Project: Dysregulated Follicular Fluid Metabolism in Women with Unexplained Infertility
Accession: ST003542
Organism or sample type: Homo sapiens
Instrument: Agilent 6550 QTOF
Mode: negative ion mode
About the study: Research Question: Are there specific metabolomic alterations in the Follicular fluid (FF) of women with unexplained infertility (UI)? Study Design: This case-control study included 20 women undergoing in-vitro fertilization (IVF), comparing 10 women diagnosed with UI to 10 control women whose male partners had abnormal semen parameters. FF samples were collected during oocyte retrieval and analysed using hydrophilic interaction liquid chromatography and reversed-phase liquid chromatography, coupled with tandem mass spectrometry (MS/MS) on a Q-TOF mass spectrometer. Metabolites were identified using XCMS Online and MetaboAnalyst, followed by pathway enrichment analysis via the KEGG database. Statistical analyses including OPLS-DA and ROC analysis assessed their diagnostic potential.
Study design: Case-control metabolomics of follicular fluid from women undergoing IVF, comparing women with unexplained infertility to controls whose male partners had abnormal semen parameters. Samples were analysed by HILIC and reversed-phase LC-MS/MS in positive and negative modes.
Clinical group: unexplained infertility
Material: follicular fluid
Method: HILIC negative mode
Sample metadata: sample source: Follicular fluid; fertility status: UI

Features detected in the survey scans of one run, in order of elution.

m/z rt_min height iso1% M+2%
179.8404 11.76 5.7e2 - -
270.9814 11.78 1.0e3 - -
285.0395 11.78 8.0e2 - -
565.3336 11.78 7.9e2 - -
132.8997 11.78 6.8e2 - -
339.2013 11.78 5.1e2 - -
304.9952 11.82 1.2e3 - -
263.0118 11.82 1.0e3 - -
144.9918 11.82 8.8e2 - -
326.0287 11.82 8.4e2 - -
200.8052 11.82 6.2e2 - -
374.0852 11.82 5.5e2 - -
176.0095 11.82 5.3e2 - -
258.8170 11.82 5.3e2 - -
235.9911 11.82 5.1e2 - -
200.9975 11.82 4.5e2 - -
427.0226 11.82 2.8e2 - -
212.9952 11.86 1.3e3 - -
218.9948 11.86 9.1e2 - -
267.0694 11.86 7.3e2 - -
203.0538 11.86 3.9e2 - -
142.0864 11.88 8.6e2 - -
253.0114 11.88 8.4e2 - -
371.0033 11.88 7.9e2 - -
185.0028 11.88 7.8e2 - -
387.0267 11.88 5.7e2 - -
274.0507 11.88 5.7e2 - -
227.1295 11.88 4.9e2 - -
156.9939 11.88 4.1e2 - -
435.0845 11.88 4.0e2 - -
148.9886 11.88 3.5e2 - -
383.0159 11.89 8.6e2 - -
283.1919 11.89 7.3e2 - -
379.0071 11.89 7.0e2 - -
588.3318 11.89 6.1e2 - -
319.0393 11.89 3.0e2 - -
316.9982 11.93 1.1e3 - -
312.9971 11.93 9.7e2 - -
357.0011 11.93 8.9e2 - -
481.3108 11.93 8.8e2 - -
